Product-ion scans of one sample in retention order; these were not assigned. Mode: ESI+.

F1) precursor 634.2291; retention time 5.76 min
121.0280;100
122.0323;42
131.0487;67
137.0602;22
147.0465;43
161.0605;49
163.0737;40
291.1011;51
292.1064;23
316.2850;58
317.2963;23
323.1280;28
429.1293;70
430.1375;24

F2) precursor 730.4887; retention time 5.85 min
119.0807;6
161.0601;3
237.2159;4
263.2301;4
267.1469;3
280.2636;4
298.2731;12
310.2800;3
316.2850;100
316.3701;5
317.2872;18
339.2538;4
419.2378;14
437.1935;6

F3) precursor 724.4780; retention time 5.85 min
86.0952;9
129.1039;9
203.0988;10
245.0529;10
281.2469;9
316.2766;15
317.2846;12
374.2425;12
409.1748;12
419.2426;14
420.2427;11
437.1937;100
438.1949;41
439.2003;18

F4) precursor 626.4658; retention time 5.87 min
137.1300;4
184.9239;4
245.2252;3
263.2327;6
280.2631;16
288.2886;7
298.2731;20
310.2725;4
316.2846;100
317.2869;21
318.2903;5
337.2330;3
338.2661;6
339.2496;5

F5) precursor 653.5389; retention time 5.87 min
271.2921;6
298.2741;8
311.8422;5
316.2841;28
317.2850;11
333.2046;12
335.2237;5
337.2308;14
338.2202;7
338.2650;100
339.1769;6
339.2505;85
340.2547;32
341.2558;6

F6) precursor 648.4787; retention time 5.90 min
84.0836;5
137.0637;6
288.2856;6
310.2730;5
316.2818;13
333.1675;9
333.2031;24
334.2034;17
335.2138;9
337.2329;13
338.2665;100
339.2520;44
340.2528;7
545.2694;5

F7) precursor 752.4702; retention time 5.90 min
126.0503;4
131.0489;5
316.2826;18
317.2886;5
338.2673;9
339.2503;16
341.1436;5
373.2198;7
419.2489;4
434.9198;4
437.1939;100
437.8224;4
438.1992;45
439.2014;13

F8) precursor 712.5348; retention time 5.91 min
280.2645;7
288.2895;3
298.2736;11
316.2850;100
317.2866;22
318.2891;2
361.2308;4
419.2353;2

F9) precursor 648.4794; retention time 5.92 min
280.2671;15
281.2700;12
310.2693;11
316.2852;50
317.2886;9
333.2040;44
334.2085;12
337.2366;21
338.2668;100
339.2557;44
340.2534;10
387.1870;9
399.1729;8
437.2086;8

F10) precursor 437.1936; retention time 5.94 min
109.1003;13
118.0857;11
118.1008;19
126.0571;14
135.0824;12
152.1504;12
175.1154;15
249.2592;12
296.1642;12
303.1193;19
324.1563;14
334.2474;14
393.0647;12
437.1901;100

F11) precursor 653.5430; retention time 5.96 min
316.2841;11
317.2874;3
335.2215;4
337.2351;25
338.2664;36
339.2513;100
340.2543;19
341.2546;3
357.2491;3

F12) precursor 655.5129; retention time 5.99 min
244.2630;6
298.2721;3
316.2843;14
317.2876;3
337.2365;9
338.2668;100
339.2528;85
340.2540;18
357.2469;5

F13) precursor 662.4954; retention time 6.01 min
237.2218;3
244.2593;6
280.2615;3
281.2600;3
298.2722;3
316.2858;28
317.2866;9
338.2667;100
339.2596;29
340.2631;5
345.2386;4
347.2214;11
348.2239;3
437.1921;5

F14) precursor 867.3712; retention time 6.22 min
101.0669;4
171.1191;4
201.1234;4
245.9779;4
263.1139;4
277.1316;4
415.2028;5
437.1930;14
440.0925;4
453.1683;100
454.1706;17
455.1654;6
549.2690;5
605.5457;5

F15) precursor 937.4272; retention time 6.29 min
161.0571;30
291.1002;38
323.1277;100
324.1304;22
337.2310;22
339.2502;78
345.1081;28
361.2345;27
461.1604;18
462.1625;23
483.1410;84
484.1421;21
621.1724;52
622.1749;21

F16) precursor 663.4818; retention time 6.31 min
335.2154;3
337.2352;14
338.0246;2
338.2401;2
338.3025;2
339.2509;100
339.3131;3
340.2552;19
342.2586;4
343.1838;3
345.2075;3
397.1065;2
437.1950;4

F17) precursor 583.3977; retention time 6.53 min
95.0888;10
107.0872;10
118.0878;8
232.1304;8
238.1166;8
301.1767;100
302.1797;33
302.3079;11
303.1919;58
304.1952;31
305.1678;11
305.2008;15
307.2223;9
542.3583;8

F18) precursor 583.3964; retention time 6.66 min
137.0577;5
237.1124;4
272.2933;4
284.2958;5
285.2914;4
300.1875;17
300.6852;8
301.1784;13
302.1828;6
302.3042;9
303.1935;100
304.1960;28
305.2008;4
321.1967;5

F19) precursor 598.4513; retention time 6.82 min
95.0878;10
123.0422;7
227.0644;7
257.1524;12
267.1046;7
270.2787;11
282.2787;17
300.2890;100
301.2915;23
302.3032;10
303.1866;8
305.1745;10
305.2085;8
307.2295;12

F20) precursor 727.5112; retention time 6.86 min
219.1056;12
235.0582;8
261.1120;8
291.1226;25
319.2222;12
329.1002;31
330.1019;11
373.2350;33
374.2421;10
375.2499;100
376.2506;44
403.2084;9
429.1519;56
430.1543;11

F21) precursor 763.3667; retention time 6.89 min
123.0392;13
139.0314;18
217.1583;15
235.0582;25
257.1530;34
261.1105;25
291.1232;38
313.1063;16
329.1002;49
357.2038;76
358.2028;28
359.2185;21
429.1505;100
430.1570;20

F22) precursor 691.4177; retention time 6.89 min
123.0412;7
171.0633;9
235.1698;10
257.1500;100
258.1568;9
275.1628;19
276.1603;7
338.2665;7
354.2653;9
357.2034;99
358.2087;36
359.2173;19
360.2242;7
361.2312;13

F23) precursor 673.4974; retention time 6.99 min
319.2232;27
321.2391;39
322.2711;100
323.2780;19
335.2181;9
337.2723;9
338.2639;10
357.2065;9
358.2085;9
373.2336;17
375.2487;80
376.2500;31
377.2563;13
403.2122;10

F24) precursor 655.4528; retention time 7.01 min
123.0429;10
257.1510;82
258.1541;18
275.1649;10
317.2099;10
319.2234;12
320.2261;10
321.2022;10
321.2390;26
322.2707;37
357.2046;100
358.2073;17
359.2169;14
361.2351;13

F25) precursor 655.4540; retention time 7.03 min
257.1518;65
258.1535;11
259.1702;13
275.1605;17
319.2227;16
321.2031;14
321.2392;22
322.2724;15
355.1883;13
357.2053;100
358.2079;38
359.2209;33
360.2133;11
361.2372;12

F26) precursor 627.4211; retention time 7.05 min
123.0412;14
189.1647;12
237.1716;14
257.1519;100
258.1541;38
275.1656;17
293.2072;89
294.2098;17
318.2528;12
333.2048;13
357.2035;96
358.2058;34
359.2175;79
361.2364;19

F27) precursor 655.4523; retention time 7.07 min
257.1489;73
258.1534;13
275.1658;11
305.2111;16
307.2202;15
321.2401;33
355.1834;29
357.2034;100
358.2095;20
359.2200;83
360.2248;17
361.2304;24
373.2383;12
387.2137;11

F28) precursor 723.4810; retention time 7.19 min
184.0720;5
236.1281;3
321.2415;3
349.2389;3
355.1873;11
356.1917;3
367.2836;3
371.2184;6
373.2350;100
374.2370;22
375.2405;9
421.2334;9
422.2367;3
455.2421;3

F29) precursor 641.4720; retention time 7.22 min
156.0788;5
293.1730;6
293.2052;14
321.2408;27
322.2386;8
322.2599;6
340.1970;7
341.2086;9
343.2229;100
344.2234;36
345.2321;9
365.1371;9
366.1425;8
639.4005;7

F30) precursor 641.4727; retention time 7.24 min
163.0742;3
293.2069;18
321.2351;5
327.2951;4
341.2092;3
343.2221;100
344.2260;16
344.2707;3
347.2172;6
363.2490;5
365.1332;11
367.2804;4
373.2339;9
374.2332;5

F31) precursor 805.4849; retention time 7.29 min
355.1881;100
356.1914;19
357.1991;4
373.2316;13
374.2344;7
455.2391;33
456.2417;11
457.2472;3

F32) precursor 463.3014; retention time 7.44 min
121.0283;6
121.0613;7
166.1228;7
169.0889;6
186.0880;10
191.0998;6
212.1289;11
265.1295;7
270.2812;7
272.1475;7
401.2365;8
406.2738;6
461.2961;7
463.3027;100

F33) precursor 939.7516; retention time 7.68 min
343.2226;11
345.2399;6
357.2281;6
358.2398;3
375.2452;5
375.3108;4
637.4718;4
638.4746;3
639.3793;3
639.4875;100
639.5973;3
640.4918;38
641.4854;12
642.4920;7

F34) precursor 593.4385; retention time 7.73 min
142.0287;4
181.0518;5
278.2013;5
279.1593;6
293.1730;100
294.1770;25
294.2494;5
295.1783;8
319.2218;5
321.2369;24
322.2423;11
323.2581;8
324.2652;4
512.3794;5

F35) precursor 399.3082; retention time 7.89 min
88.0766;10
97.0619;10
104.0686;12
109.0660;16
119.0555;13
121.0636;14
129.0904;22
156.1386;11
161.0929;15
181.0528;13
296.2903;14
297.3011;15
298.3101;18
399.3078;100

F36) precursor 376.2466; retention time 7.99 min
99.0428;13
105.0707;15
113.0682;17
117.0329;17
132.0362;18
136.1114;18
137.0597;27
143.0838;29
144.0925;14
177.0885;13
199.1087;18
264.1203;30
316.2234;23
376.2467;100

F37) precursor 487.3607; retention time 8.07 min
85.1001;7
118.0834;7
137.0574;9
190.1233;11
203.1467;7
207.0673;11
225.0765;10
235.1810;7
237.1911;8
264.1227;12
291.1938;7
376.1719;11
376.8678;7
487.3580;100

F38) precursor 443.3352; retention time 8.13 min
104.0697;8
120.0834;9
123.1143;13
124.0851;8
146.9604;8
177.0903;13
178.1003;10
198.1601;9
217.0997;9
262.1763;8
269.1550;10
365.2888;8
382.1653;9
443.3344;100

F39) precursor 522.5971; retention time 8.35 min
107.0851;6
113.0744;6
121.0666;7
219.1772;8
247.2388;6
249.0518;6
256.1060;7
272.2248;8
348.1476;8
348.1773;6
403.2538;6
407.1631;6
519.2949;10
522.5946;100

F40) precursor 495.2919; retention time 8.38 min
95.0864;100
110.1049;38
121.0985;39
177.1219;42
185.0827;83
202.1648;45
203.1042;50
206.0840;42
239.2006;43
251.0901;41
268.1580;38
278.2576;40
342.2091;40
495.2954;97

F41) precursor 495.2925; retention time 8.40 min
95.0462;17
136.9508;18
185.0811;56
197.1049;22
205.0855;22
223.0919;18
225.0780;18
250.1468;31
251.0939;23
298.3106;21
349.0123;17
435.2680;18
493.2729;45
495.2942;100

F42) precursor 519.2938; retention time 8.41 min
104.0705;58
124.0851;23
145.1035;20
177.0884;24
205.0831;46
206.0897;20
241.1506;22
251.0912;60
321.7483;28
326.2458;22
326.3463;21
347.1442;22
459.2721;41
519.2943;100

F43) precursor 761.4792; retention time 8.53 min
184.0726;100
186.0718;11
301.1020;15
338.2823;10
349.2717;28
351.2509;30
377.2771;11
397.3810;13
435.2498;11
437.2298;26
439.2212;12
701.4387;11
759.4750;13
761.4763;64

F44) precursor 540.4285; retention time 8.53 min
83.0841;17
85.0983;31
88.0800;15
109.1023;16
219.1812;15
256.2640;19
270.2787;100
271.2830;19
287.2017;16
287.2339;17
288.2828;19
392.2334;21
537.5801;20
540.4230;44

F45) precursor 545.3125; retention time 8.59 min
107.0504;24
163.1117;21
219.1744;61
220.1847;14
236.1457;15
253.7801;18
259.1678;20
267.1237;52
268.1257;20
270.2795;100
282.0544;13
288.2875;19
323.1820;44
501.2643;14

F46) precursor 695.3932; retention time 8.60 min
117.9023;8
232.9219;7
349.2746;16
349.3473;8
350.2710;17
351.2559;7
362.2755;8
363.2851;11
384.2790;8
425.3234;11
453.2251;8
565.8804;7
692.3628;9
695.3906;100

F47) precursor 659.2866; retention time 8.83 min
267.1215;62
290.1432;27
307.1881;19
323.1849;18
335.2193;87
343.2679;18
347.2550;28
390.3035;23
415.1846;22
421.2570;25
543.3030;19
583.2534;23
639.3182;20
659.2872;100

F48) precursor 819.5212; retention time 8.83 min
171.0627;5
177.1095;5
184.0736;40
185.0759;7
219.1253;4
227.1323;7
418.2949;5
421.2551;100
422.2600;20
423.2641;10
477.3064;6
504.3269;13
505.3364;9
507.2918;9

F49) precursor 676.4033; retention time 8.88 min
157.0989;11
233.1525;10
288.1532;17
335.2164;23
336.2204;11
361.2688;17
363.2897;16
364.2917;12
422.2583;11
525.0288;11
614.3651;12
617.3866;15
674.3813;17
676.4003;100

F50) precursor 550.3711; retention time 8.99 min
217.1211;24
235.1313;29
258.1498;44
270.2810;40
276.1586;66
322.1637;44
377.1915;100
378.2264;44
435.2902;24
437.2141;41
438.2119;24
438.2453;29
489.3096;23
550.3730;52

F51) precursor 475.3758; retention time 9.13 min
95.0870;13
99.0784;9
106.0735;11
107.0862;12
131.0831;10
214.2012;9
219.1922;7
309.2781;7
337.2357;11
339.2507;100
340.2555;28
341.2907;9
472.3712;19
475.3775;25

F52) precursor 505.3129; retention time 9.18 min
101.1129;34
131.1059;32
177.0779;33
181.0786;33
219.2167;36
237.1129;78
256.2648;38
259.1747;46
265.2463;32
284.3023;42
305.1807;37
457.5386;35
502.2943;64
505.3143;100

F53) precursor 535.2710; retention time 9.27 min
100.0723;6
106.0736;7
204.1348;13
233.1039;6
254.2838;7
284.2922;6
435.2531;7
447.2210;12
487.3858;7
491.3304;8
507.2762;12
508.2768;7
533.3884;7
535.2715;100

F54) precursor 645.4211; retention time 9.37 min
283.1205;19
322.1524;25
347.2892;17
360.1398;24
403.2580;20
410.2819;17
472.2675;38
532.2901;22
537.2874;17
584.3958;70
585.3986;60
586.4017;16
599.4235;19
645.4210;100

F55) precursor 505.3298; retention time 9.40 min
102.0905;39
107.0459;21
126.0634;22
131.0851;21
141.0895;20
145.0315;29
190.1034;23
225.1241;25
256.2614;73
257.2171;26
284.2937;23
309.1075;21
392.2090;21
505.3280;100

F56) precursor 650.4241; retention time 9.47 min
101.0695;13
264.2668;19
284.1536;16
326.1665;16
334.1653;16
344.1700;18
456.2935;45
478.2821;17
530.3729;14
538.3047;11
568.4222;26
590.4048;75
591.4022;37
650.4251;100

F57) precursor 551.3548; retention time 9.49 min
139.0721;15
161.0915;13
185.0803;39
197.1298;13
205.0838;28
225.0727;21
233.0806;13
250.1402;17
251.0914;46
437.2134;23
439.2253;28
508.5595;13
549.3394;81
551.3544;100

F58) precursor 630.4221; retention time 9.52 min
205.0840;20
209.0828;14
211.0950;34
223.0947;20
233.0799;20
251.0909;100
269.1023;60
284.1505;22
307.1540;14
308.1489;16
325.1643;37
326.1660;17
396.2755;19
456.2899;15

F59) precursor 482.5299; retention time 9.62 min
225.0759;6
226.2525;12
227.2561;5
230.2436;8
239.0909;5
254.2848;23
255.2928;5
258.2778;10
259.2850;5
282.3157;10
464.5175;13
465.5223;8
480.5510;33
482.5304;100

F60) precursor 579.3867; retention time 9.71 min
137.0594;19
214.7833;14
219.1720;19
228.2280;18
238.1061;78
239.1074;24
256.1174;16
263.1621;21
465.2404;28
467.2689;32
505.3109;15
576.3901;28
577.3680;57
579.3851;100

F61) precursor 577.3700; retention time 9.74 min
78.0494;24
101.0688;24
167.0686;32
169.0531;24
238.1039;67
241.0686;35
246.1492;32
251.1832;24
279.1701;30
298.3074;58
464.2668;49
465.2548;48
575.4226;26
577.3701;100

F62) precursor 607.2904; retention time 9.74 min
124.0873;9
145.0293;7
248.1554;8
266.1417;10
305.1471;9
391.2112;12
460.2208;8
462.2387;8
503.3332;12
547.2667;18
548.2700;13
604.4163;33
605.4175;22
607.2906;100

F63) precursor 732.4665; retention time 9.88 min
184.0718;12
249.1103;6
288.1574;14
306.1728;14
307.1748;10
339.2888;10
477.3174;13
552.5034;7
670.4333;7
672.4441;13
673.4491;6
728.5018;7
730.4500;25
732.4650;100

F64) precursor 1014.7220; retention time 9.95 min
477.3192;13
478.3191;4
555.4158;3
558.3746;11
559.3756;5
560.3917;100
561.3958;45
562.3923;6
563.3547;13
564.3664;3
565.3615;4
646.4364;2

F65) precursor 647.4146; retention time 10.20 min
101.0693;13
235.1328;27
236.1383;9
263.1256;21
281.1358;13
282.1412;9
284.2923;10
376.2606;9
427.1992;11
535.2915;14
538.3408;14
587.3920;22
645.4918;36
647.4128;100

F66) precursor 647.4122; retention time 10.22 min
235.1344;20
263.1288;24
281.1402;30
306.1341;9
465.3301;11
494.3466;10
535.2927;11
538.3391;15
539.3432;11
587.3989;12
588.3826;10
645.4408;13
645.4871;17
647.4146;100

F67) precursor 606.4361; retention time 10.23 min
217.1227;41
235.1320;33
258.1479;64
259.1490;27
276.1588;100
277.1622;19
304.1522;20
322.1639;49
323.1646;18
336.1795;47
434.2900;40
435.2934;20
494.3079;23
606.4337;58

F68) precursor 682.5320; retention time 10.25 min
221.0868;18
305.1011;23
323.1128;32
353.2099;25
363.2657;30
423.2850;21
465.3284;30
466.3352;26
477.3172;55
577.4575;100
578.4592;20
637.4729;43
679.4340;83
680.4407;29

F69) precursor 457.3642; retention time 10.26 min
82.1139;20
87.0420;21
95.0811;24
109.1002;19
209.1228;20
226.2523;52
284.2950;20
289.1317;23
321.2402;100
321.2840;29
322.2438;48
420.3849;22
454.4964;25
455.5053;82

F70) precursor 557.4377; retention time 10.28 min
93.0682;4
95.0868;3
137.0577;3
150.0663;3
159.1407;3
179.0459;3
236.0688;3
258.2864;5
286.3127;3
298.3159;3
429.4029;3
447.4197;3
555.4153;5
557.4377;100

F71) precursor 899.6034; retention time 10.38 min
102.0686;3
184.0771;3
219.1727;23
220.1754;4
337.2230;2
367.1643;2
385.9598;2
400.1783;2
421.1823;3
434.2474;3
444.4315;2
660.6375;2
681.4319;2
899.6026;100

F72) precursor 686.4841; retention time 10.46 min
118.0886;5
205.0865;27
206.0867;5
223.0955;12
233.0824;16
251.0918;100
252.0942;15
269.1017;32
270.1043;10
307.1528;17
308.1484;28
325.1648;49
326.1660;15
631.4168;5

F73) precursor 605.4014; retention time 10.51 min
197.0815;7
207.0600;6
225.0762;10
233.1248;6
251.0896;8
269.1021;8
276.1582;12
304.1631;12
308.1551;10
322.1630;24
434.2948;8
493.2765;13
545.3890;9
605.4022;100

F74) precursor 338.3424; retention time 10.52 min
83.0496;15
83.0804;14
98.0580;15
98.9834;16
123.0818;17
125.0924;20
129.1037;15
139.1110;16
142.9541;17
149.0692;15
154.1239;27
165.0909;32
169.9975;15
338.3424;100

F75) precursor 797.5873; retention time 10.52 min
114.1444;13
132.1025;13
184.0735;100
252.0946;16
269.0999;19
323.1068;13
325.1644;34
332.1459;15
334.1672;46
351.1054;31
352.1756;23
408.2395;21
659.6003;16
797.5756;23

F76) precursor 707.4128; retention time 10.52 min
125.0865;19
237.2218;18
247.2138;19
261.1345;17
291.2324;19
298.1685;18
308.1490;24
365.3377;27
647.3919;17
704.4603;22
704.7948;21
705.4586;50
705.5247;18
707.4157;100

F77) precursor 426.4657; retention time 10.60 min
81.0815;15
95.0909;13
101.0710;14
109.1003;14
123.1172;24
135.1115;13
161.1307;14
165.0954;15
226.2504;17
244.2645;21
254.2802;15
324.3259;23
408.4592;26
426.4628;100

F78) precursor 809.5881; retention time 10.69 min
184.0742;100
318.1652;23
337.2711;26
346.1628;86
362.1614;28
364.1737;78
380.1658;21
420.2394;92
421.2402;30
477.3097;21
505.3406;21
706.5526;21
807.5114;30
809.5840;65

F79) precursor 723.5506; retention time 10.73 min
184.0733;100
207.1070;12
246.1488;9
274.1436;10
279.0855;12
302.1514;12
320.1487;50
321.1509;14
336.1407;10
376.2126;10
661.4722;13
664.4803;9
721.4830;16
723.5502;15

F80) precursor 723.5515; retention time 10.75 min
184.0737;100
256.1352;9
274.1464;11
279.0862;9
302.1376;16
320.1479;69
320.1957;9
321.1530;27
336.1470;10
376.2096;28
394.2173;21
721.4843;10
721.5948;10
723.5572;18

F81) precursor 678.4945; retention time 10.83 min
228.1402;13
246.1481;13
256.1358;19
274.1449;20
275.1418;8
292.1523;18
302.1377;32
303.1362;10
320.1486;100
321.1530;29
338.1625;12
345.1830;16
376.2135;10
377.2177;8

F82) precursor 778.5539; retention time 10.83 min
101.0707;95
184.0723;100
261.2232;18
300.1586;13
307.2577;15
346.1617;45
364.1809;27
374.2284;14
401.2001;13
406.1848;25
420.2383;13
519.3656;14
775.5967;14
778.5559;16

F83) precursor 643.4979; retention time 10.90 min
163.0756;10
175.0733;7
179.0695;10
181.0489;58
181.0844;16
191.0669;9
207.0660;20
209.0792;31
225.0713;9
235.0614;20
253.0709;100
254.0731;25
271.0798;10
535.3250;30

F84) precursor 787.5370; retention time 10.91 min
91.0561;10
175.0497;8
184.0727;100
185.0773;10
185.1079;8
300.1571;8
302.1430;10
309.3062;8
346.1670;27
489.2887;12
593.3982;8
605.5535;12
727.4681;9
787.5362;70

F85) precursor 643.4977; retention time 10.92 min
163.0756;25
164.0812;7
181.0479;28
181.0817;8
191.0697;8
207.0661;15
209.0805;19
235.0606;31
236.0650;9
253.0702;100
254.0743;8
271.0814;9
535.3246;18
640.4438;8

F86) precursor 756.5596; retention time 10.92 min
132.1055;14
165.1192;11
166.0955;20
166.1245;11
184.0734;100
185.0761;12
253.0697;19
261.0769;12
271.0773;15
279.0892;22
280.0879;16
297.0979;32
592.4974;20
614.4420;14

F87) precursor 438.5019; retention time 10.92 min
81.0671;10
88.0744;15
109.1023;9
145.0965;8
153.1358;8
214.2170;15
214.2540;9
233.1402;8
242.2548;9
328.2887;8
333.2524;11
369.1402;8
420.4464;14
438.5008;100

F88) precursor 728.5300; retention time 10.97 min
189.0924;34
251.0948;18
251.1585;19
279.0849;96
280.0908;29
297.0974;100
298.1010;32
339.2877;17
379.2050;19
391.2586;27
392.2604;26
392.2978;18
592.4960;33
681.5464;18

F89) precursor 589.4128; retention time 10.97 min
101.0730;44
109.1011;52
124.0840;42
150.0913;54
177.0899;69
202.1227;40
204.1369;83
276.1222;100
297.1435;45
363.1727;41
364.1790;36
419.2322;42
586.4728;59
587.4588;43

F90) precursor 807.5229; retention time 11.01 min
109.1106;13
124.0941;10
183.1200;11
184.0749;19
309.0964;19
360.1367;13
374.1582;11
374.2371;10
465.2483;11
551.3736;12
639.4990;26
705.5439;28
805.5061;89
807.5193;100

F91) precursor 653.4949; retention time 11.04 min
124.0884;19
221.0808;12
265.0640;8
265.1493;8
279.0856;17
337.2727;10
355.2195;11
592.4922;18
593.4979;9
649.7596;9
650.4652;9
651.4684;9
651.5280;9
653.4984;100

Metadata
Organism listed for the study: Homo sapiens
MS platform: maXis
Study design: Co-cultures of cystic fibrosis sputum samples with fermented food samples were grown in the WinCF system. Designs include fermented foods alone, sputum alone, sputum with food, and fermented foods at varying pH.
Run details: food sample: FF10; material: fermented food
Dataset: CF Sputum vs. Food
Repository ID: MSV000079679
